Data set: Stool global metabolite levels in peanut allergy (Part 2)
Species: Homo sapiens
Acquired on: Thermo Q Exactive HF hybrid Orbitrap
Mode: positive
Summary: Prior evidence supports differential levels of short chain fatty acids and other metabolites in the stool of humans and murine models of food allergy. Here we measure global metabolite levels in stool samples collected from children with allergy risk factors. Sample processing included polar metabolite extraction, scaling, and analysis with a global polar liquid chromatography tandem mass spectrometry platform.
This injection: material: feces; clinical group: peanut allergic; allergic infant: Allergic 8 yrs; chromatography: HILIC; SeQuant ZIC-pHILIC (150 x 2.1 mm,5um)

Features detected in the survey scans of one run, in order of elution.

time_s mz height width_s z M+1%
610 281.1510 3.5e5 13 - -
610 345.1790 2.3e5 14 - -
610 260.1478 2.3e5 13 - -
610 312.1457 2.2e5 20 - -
610 362.1618 2.1e5 7 - -
610 219.0966 1.8e5 14 - -
610 152.1286 1.8e5 17 - -
610 369.1639 1.7e5 26 - -
610 206.1394 1.7e5 11 - -
610 158.0818 1.4e5 26 - -
610 298.1275 1.4e5 19 - -
610 256.1290 1.3e5 41 - -
611 319.1497 5.0e5 19 1 18
611 114.0919 4.4e5 10 - -
611 261.1264 3.9e5 20 - -
611 311.1585 3.3e5 17 - -
611 174.1127 2.5e5 8 - -
611 104.0517 2.3e5 10 - -
611 104.0901 2.3e5 13 - -
611 328.1371 2.0e5 16 - -
611 261.1096 2.0e5 16 - -
611 290.1217 1.9e5 14 - -
611 171.1497 1.9e5 41 - -
611 128.0712 1.6e5 26 - -
611 372.1944 1.5e5 17 - -
611 282.1351 1.4e5 24 - -
611 247.1050 1.4e5 19 - -
611 306.1565 1.4e5 49 - -
611 247.1359 1.4e5 11 - -
613 371.1942 7.2e5 21 1 18
613 274.1408 7.0e5 17 1 14
613 373.2101 4.0e5 15 1 21
613 225.0880 3.5e5 21 - -
613 311.1618 2.7e5 21 - -
613 307.1514 2.5e5 11 - -
613 273.1176 2.4e5 16 - -
613 246.1799 2.2e5 16 - -
613 229.0813 2.0e5 27 - -
613 234.1079 1.8e5 15 - -
613 283.1668 1.7e5 20 - -
613 258.2170 1.6e5 30 - -
613 261.1069 1.5e5 21 - -
613 273.1263 1.5e5 14 - -
615 226.0696 4.3e5 11 - -
615 286.1298 3.5e5 19 - -
615 307.1485 2.8e5 13 - -
615 141.0663 2.2e5 12 - -
615 84.0451 1.4e5 32 - -
615 145.0978 1.4e5 11 - -
615 196.0973 1.3e5 17 - -
616 205.0902 8.5e5 15 - -
616 371.1910 6.8e5 21 1 19
616 130.1596 6.5e5 30 - -
616 323.1514 4.8e5 18 - -
616 274.1384 4.7e5 63 - -
616 373.2066 4.5e5 19 1 18
616 274.0906 3.7e5 14 - -
616 297.1209 3.3e5 11 - -
616 194.1031 3.2e5 11 - -
616 229.0832 2.7e5 13 - -
616 104.0905 2.7e5 15 - -
616 104.0524 2.3e5 11 - -
616 174.1132 2.2e5 14 - -
616 244.0827 1.7e5 18 - -
618 268.1170 7.1e5 23 - -
618 217.1191 5.3e5 9 - -
618 269.1484 3.9e5 20 - -
618 274.0935 3.5e5 15 - -
618 186.0768 2.1e5 9 - -
618 302.1221 2.0e5 18 - -
618 302.1252 1.9e5 15 - -
618 272.1593 1.4e5 18 - -
618 270.1072 1.4e5 27 - -
619 240.1240 7.4e5 22 - -
619 268.1190 7.2e5 19 - -
619 269.1506 4.7e5 15 - -
619 148.0608 4.7e5 19 - -
619 315.1566 4.1e5 16 - -
619 297.1179 2.7e5 14 - -
619 214.0719 2.3e5 16 - -
619 305.1359 2.3e5 42 - -
619 290.1248 1.9e5 26 - -
619 267.1330 1.9e5 28 - -
619 304.1518 1.8e5 74 - -
619 258.2190 1.5e5 23 - -
621 100.0764 6.2e5 16 - -
621 277.1214 5.6e5 14 1 31
621 315.1533 2.9e5 19 - -
621 255.1352 2.5e5 23 - -
621 216.0860 2.3e5 17 - -
621 246.1826 2.0e5 14 - -
621 214.0913 1.7e5 61 - -
621 272.1619 1.7e5 16 - -
621 270.1099 1.5e5 19 - -
621 312.1683 1.4e5 18 - -
621 243.1345 1.4e5 26 - -
622 157.0891 4.0e5 14 - -
622 267.1354 1.9e5 19 - -
622 132.0661 1.8e5 17 - -
623 234.0975 2.9e5 29 - -
623 297.1431 1.7e5 21 - -
625 332.1325 3.4e5 14 - -
625 172.0722 2.9e5 13 - -
625 223.1086 2.6e5 14 - -
625 287.1365 2.4e5 20 - -
625 130.0506 2.1e5 5 - -
625 296.1702 1.6e5 11 - -
625 282.1465 1.4e5 14 - -
625 117.0663 1.4e5 16 - -
626 310.1121 8.9e5 14 1 10
626 178.1076 8.7e5 24 - -
626 371.1796 4.3e5 17 - -
626 208.1186 4.1e5 18 - -
626 332.1355 3.2e5 17 - -
626 213.0992 2.7e5 21 - -
626 287.1331 2.7e5 20 - -
626 242.1035 2.6e5 17 - -
626 248.1312 2.6e5 23 - -
626 269.1118 2.5e5 26 - -
626 297.1461 2.4e5 17 - -
626 312.1645 2.1e5 17 - -
626 166.1079 2.0e5 17 - -
626 223.1070 1.8e5 20 - -
626 292.1042 1.7e5 15 - -
626 244.1480 1.6e5 14 - -
626 269.1143 1.5e5 11 - -
628 290.1336 9.2e5 26 - -
628 204.0983 7.2e5 14 - -
628 399.2146 3.9e5 16 1 26
628 177.0876 3.9e5 23 - -
628 171.0881 3.8e5 14 - -
628 371.1827 3.6e5 15 - -
628 255.1329 3.4e5 16 - -
628 207.0984 3.0e5 14 - -
628 144.9827 2.9e5 40 - -
628 203.1034 2.8e5 14 - -
628 202.0954 2.6e5 13 - -
628 243.0989 2.2e5 22 - -
628 144.0660 1.8e5 5 - -
628 292.1011 1.8e5 18 - -
628 283.1413 1.7e5 15 - -
628 152.1287 1.6e5 20 - -
628 283.1387 1.4e5 43 - -
628 385.1996 1.4e5 15 - -
628 282.1435 1.3e5 18 - -
629 196.1085 1.7e5 13 - -
630 176.0495 2.4e5 16 - -
630 320.1468 2.0e5 20 - -
630 243.0966 1.8e5 21 - -
630 210.0965 1.7e5 22 - -
632 399.2108 4.9e5 16 1 21
632 216.0874 3.5e5 21 - -
632 189.0875 2.6e5 14 - -
632 210.0982 2.4e5 22 - -
632 171.0657 1.7e5 28 - -
633 228.1081 6.3e5 17 - -
633 90.0557 5.3e5 12 - -
633 233.0626 3.9e5 24 - -
633 244.1285 3.3e5 16 - -
633 178.0714 2.9e5 21 - -
633 320.1438 2.1e5 14 - -
633 314.1217 2.1e5 18 - -
633 166.0868 1.8e5 24 - -
633 299.1896 1.5e5 17 - -
634 244.1305 3.1e5 14 - -
634 346.1992 1.9e5 14 - -
634 248.1255 1.7e5 18 - -
634 313.1773 1.3e5 24 - -
636 248.1138 5.0e5 44 - -
636 161.1374 2.0e5 10 - -
636 329.1723 1.8e5 16 - -
636 220.1535 1.7e5 14 - -
636 218.1145 1.3e5 23 - -
637 248.1496 9.1e5 19 1 12
637 233.0640 6.2e5 20 - -
637 260.1595 6.2e5 16 1 11
637 260.1614 5.7e5 14 1 12
637 135.1020 5.2e5 54 - -
637 359.1906 4.8e5 20 1 18
637 314.1249 3.0e5 17 - -
637 132.0745 2.4e5 11 - -
637 216.0875 2.3e5 6 - -
637 346.1955 2.2e5 16 - -
637 313.1742 2.2e5 20 - -
637 220.1301 2.0e5 16 - -
637 220.1554 1.9e5 16 - -
637 240.1075 1.8e5 13 - -
637 187.0717 1.8e5 14 - -
637 318.1678 1.7e5 25 - -
639 139.0184 3.4e5 35 - -
639 318.1643 1.9e5 21 - -
639 152.1287 1.8e5 19 - -
639 329.1688 1.8e5 19 - -
639 188.0670 1.6e5 13 - -
639 135.0851 1.5e5 7 - -
639 220.1285 1.4e5 17 - -
641 280.1401 7.1e5 23 1 17
641 101.0603 1.5e5 11 - -
642 253.1184 5.8e5 13 - -
642 132.0753 2.0e5 6 - -
642 213.0877 1.7e5 23 - -
642 218.1146 1.4e5 7 - -
642 228.0975 1.4e5 23 - -
642 184.0724 1.4e5 11 - -
642 169.0589 1.3e5 10 - -
643 272.1241 8.9e5 13 1 10
643 371.1939 7.1e5 18 - -
643 371.1912 7.1e5 16 - -
643 147.0769 5.9e5 11 - -
643 175.1084 4.9e5 12 - -
643 173.5796 4.4e5 13 2 16
643 180.0870 4.2e5 30 - -
643 236.1848 4.0e5 97 - -
643 277.1383 3.8e5 22 - -
643 277.1405 3.7e5 20 - -
643 213.0992 3.0e5 27 - -
643 171.1134 3.0e5 49 - -
643 235.1298 3.0e5 14 - -
643 264.1066 2.8e5 27 - -
643 346.1482 2.4e5 18 - -
643 234.0983 2.2e5 38 - -
643 187.1082 1.6e5 24 - -
643 132.1300 1.6e5 15 - -
643 228.0987 1.5e5 14 - -
643 375.1856 1.5e5 33 - -
643 234.0781 1.4e5 31 - -
643 161.0926 1.4e5 9 - -
643 238.1293 1.4e5 14 - -
643 282.1548 1.4e5 18 - -
645 220.1184 7.3e5 29 - -
645 274.1883 6.1e5 19 1 14
645 236.1132 3.2e5 41 - -
645 379.2055 2.3e5 13 - -
645 421.2204 2.1e5 23 - -
645 213.0863 1.7e5 9 - -
645 175.0719 1.5e5 20 - -
646 208.0814 1.4e5 20 - -
648 192.1234 8.2e5 17 - -
648 346.1516 2.1e5 20 - -
648 282.1574 1.4e5 19 - -
649 272.1250 5.4e5 10 - -
649 274.1862 5.2e5 18 - -
649 379.2092 1.8e5 22 - -
649 252.1090 1.7e5 44 - -
649 234.0782 1.4e5 16 - -
650 202.0713 7.6e5 19 1 10
650 120.0418 5.9e5 6 - -
650 236.1138 3.5e5 15 - -
650 264.1090 3.5e5 26 - -
650 190.0710 3.4e5 20 - -
650 141.0663 3.2e5 37 - -
650 421.2160 2.6e5 25 - -
650 308.1357 2.4e5 26 - -
650 263.1251 2.1e5 17 - -
650 286.1382 1.9e5 17 - -
650 291.1394 1.6e5 33 - -
650 199.0721 1.5e5 8 - -
650 218.1030 1.4e5 23 - -
652 233.1142 3.5e5 17 - -
652 211.0718 2.8e5 15 - -
652 226.1085 1.8e5 62 - -
652 305.1691 1.8e5 17 - -
652 373.1713 1.4e5 19 - -
653 264.1430 4.6e5 24 - -
653 266.1222 2.7e5 39 - -
653 298.1272 2.6e5 12 - -
653 263.1226 2.4e5 14 - -
653 305.1721 2.1e5 20 - -
653 121.0631 2.1e5 7 - -
653 286.1411 1.9e5 22 - -
653 219.1349 1.8e5 23 - -
653 274.1100 1.6e5 17 - -
655 373.1954 8.5e5 14 1 15
655 373.1984 8.3e5 9 1 16
655 222.0977 5.5e5 25 - -
655 325.1742 4.5e5 27 1 18
655 264.1454 3.5e5 21 - -
655 126.0917 2.9e5 4 - -
655 214.1195 2.8e5 16 - -
655 298.1301 2.4e5 19 - -
655 406.1731 2.3e5 16 - -
655 107.0661 2.1e5 9 - -
655 178.0591 2.0e5 15 - -
655 192.0871 2.0e5 17 - -
655 208.0826 2.0e5 16 - -
655 282.1349 1.7e5 12 - -
655 161.0927 1.7e5 10 - -
655 220.0824 1.7e5 16 - -
655 374.1981 1.6e5 14 - -
655 358.1590 1.5e5 13 - -
655 358.1627 1.5e5 14 - -
655 146.9809 1.5e5 21 - -
655 375.2259 1.4e5 21 - -
656 202.1078 3.7e5 12 - -
656 86.0607 2.6e5 21 - -
656 406.1687 2.6e5 15 - -
656 375.2221 2.3e5 12 - -
656 214.1179 2.2e5 19 - -
656 164.0298 2.1e5 15 - -
656 211.0722 2.0e5 8 - -
656 232.0827 1.6e5 20 - -
656 232.0807 1.5e5 30 - -
656 227.0739 1.4e5 12 - -
656 119.7536 1.4e5 16 - -
656 184.0611 1.3e5 17 - -
658 110.0718 7.2e5 15 - -
658 144.1024 4.3e5 13 - -
658 126.0918 3.4e5 9 - -
658 292.1404 2.0e5 20 - -
658 242.1010 2.0e5 15 - -
658 168.1024 1.9e5 20 - -
658 166.0866 1.9e5 24 - -
658 159.0769 1.7e5 17 - -
659 242.1032 2.7e5 12 - -
659 229.0811 2.7e5 9 - -
659 222.1326 2.4e5 16 - -
659 308.1324 2.1e5 34 - -
659 352.1620 2.1e5 23 - -
659 601.2515 1.9e5 13 - -
659 278.1585 1.8e5 21 - -
659 198.0976 1.8e5 24 - -
661 269.1505 7.5e5 16 1 31
661 212.1032 6.3e5 10 - -
661 231.0983 5.6e5 21 - -
661 118.0796 3.6e5 13 - -
661 258.1083 3.2e5 20 - -
661 229.0830 2.3e5 16 - -
661 292.1375 2.1e5 19 - -
661 100.0763 1.7e5 12 - -
661 214.0705 1.7e5 24 - -
661 152.1287 1.6e5 17 - -
661 284.1505 1.6e5 15 - -
661 248.0962 1.6e5 14 - -
662 269.1485 8.7e5 13 1 26
662 249.1451 5.6e5 13 1 7
662 325.1771 5.4e5 30 - -
662 164.0850 3.6e5 15 - -
662 285.1457 3.0e5 27 - -
662 120.0890 2.9e5 8 - -
662 254.1009 2.7e5 16 - -
662 144.9826 2.6e5 14 - -
662 186.0766 2.6e5 20 - -
662 176.1288 2.1e5 10 - -
662 163.1100 2.0e5 13 - -
662 140.0348 1.7e5 8 - -
662 278.1611 1.7e5 21 - -
662 278.1219 1.6e5 24 - -
662 336.1536 1.5e5 16 - -
662 148.0721 1.4e5 9 - -
662 216.0877 1.3e5 16 - -
664 90.0400 7.5e5 5 - -
664 132.0772 7.3e5 15 - -
664 90.0705 6.6e5 5 - -
664 162.1491 3.9e5 8 - -
664 307.1512 3.7e5 23 1 21
664 86.0971 2.0e5 62 - -
664 81.0535 1.6e5 36 - -
664 248.0937 1.4e5 17 - -
664 85.0403 1.4e5 8 - -
665 231.0968 5.8e5 21 - -
665 328.1407 4.8e5 18 1 18
665 328.1374 4.6e5 15 1 18
665 254.1034 3.5e5 14 1 18
665 133.0610 2.0e5 13 - -
665 300.1455 1.7e5 14 - -
665 601.2468 1.7e5 20 - -
665 361.1696 1.4e5 18 - -
666 285.1430 3.0e5 24 - -
666 145.0976 2.5e5 12 - -
666 222.1347 2.4e5 15 - -
666 319.1594 1.8e5 18 - -
666 214.0719 1.7e5 20 - -
666 271.1273 1.7e5 16 - -
666 290.1249 1.4e5 15 - -
666 287.1225 1.4e5 22 - -
667 307.1485 5.1e5 23 1 15
667 224.1126 3.9e5 9 - -
667 258.1107 2.4e5 21 - -
667 130.0867 2.0e5 18 - -
667 319.1628 1.6e5 14 - -
667 343.1882 1.4e5 18 - -
669 229.1285 4.5e5 21 - -
669 90.0246 2.4e5 11 - -
669 146.1180 1.9e5 7 - -
669 276.1428 1.8e5 32 - -
669 394.1519 1.8e5 19 - -
669 290.1223 1.4e5 17 - -
670 347.1547 8.6e5 18 1 13
670 178.1077 4.0e5 5 - -
670 169.0975 3.0e5 12 - -
670 270.1572 2.7e5 12 - -
670 89.8528 2.7e5 13 - -
670 145.0978 2.0e5 10 - -
670 90.2591 1.9e5 10 - -
670 292.1491 1.9e5 15 - -
670 343.1848 1.8e5 11 - -
672 91.0525 5.9e5 16 - -
672 135.1019 3.0e5 10 - -
672 133.0613 2.2e5 7 - -
672 161.0926 1.5e5 18 - -
